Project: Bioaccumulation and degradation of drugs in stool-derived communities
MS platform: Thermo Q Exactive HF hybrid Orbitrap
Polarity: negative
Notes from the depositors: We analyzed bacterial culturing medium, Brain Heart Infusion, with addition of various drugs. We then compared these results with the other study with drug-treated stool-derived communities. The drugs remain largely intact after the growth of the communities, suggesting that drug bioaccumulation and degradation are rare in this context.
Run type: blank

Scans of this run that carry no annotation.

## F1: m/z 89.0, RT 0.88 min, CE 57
- 52.7[711]
- 68.2[731]
- 86.1[679]
- 89.0[1000]

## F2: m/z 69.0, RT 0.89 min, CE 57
- 69.0[1000]

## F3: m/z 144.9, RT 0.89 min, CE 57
- 55.2[199]
- 61.7[200]
- 67.3[221]
- 87.0[1000]
- 96.0[213]
- 100.2[215]
- 101.0[333]
- 115.9[833]
- 118.5[287]
- 120.1[203]

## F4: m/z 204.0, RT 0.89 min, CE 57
- 62.5[200]
- 75.1[221]
- 130.0[492]
- 158.0[1000]

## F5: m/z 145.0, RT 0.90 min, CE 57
- 50.3[179]
- 57.0[155]
- 57.3[182]
- 87.0[1000]
- 93.6[229]
- 104.1[161]
- 115.9[579]

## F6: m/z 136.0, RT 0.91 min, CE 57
- 55.1[146]
- 65.0[178]
- 84.0[189]
- 98.5[180]
- 136.0[1000]

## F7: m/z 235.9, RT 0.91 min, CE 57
- 52.7[938]
- 52.7[930]
- 65.9[906]
- 66.3[933]
- 70.7[871]
- 104.0[1000]
- 104.9[925]
- 120.5[996]
- 122.0[878]
- 123.6[997]

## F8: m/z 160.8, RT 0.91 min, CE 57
- 54.1[63]
- 99.9[142]
- 116.9[488]
- 130.0[62]
- 148.9[69]
- 160.8[1000]
- 160.9[126]

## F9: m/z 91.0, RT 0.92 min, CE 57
- 51.1[922]
- 53.2[997]
- 68.2[1000]

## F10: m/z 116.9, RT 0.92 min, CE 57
- 66.7[47]
- 73.0[163]
- 78.4[43]
- 86.4[44]
- 99.9[689]
- 116.9[1000]

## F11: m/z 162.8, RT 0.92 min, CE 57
- 54.8[50]
- 63.6[51]
- 69.6[50]
- 82.0[48]
- 83.4[54]
- 84.4[49]
- 90.6[54]
- 93.0[61]
- 128.0[55]
- 161.0[62]
- 162.8[1000]
- 163.0[57]

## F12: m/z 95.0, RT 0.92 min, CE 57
- 54.1[379]
- 54.7[377]
- 62.0[380]
- 73.4[519]
- 92.0[397]
- 95.0[1000]
- 95.0[540]
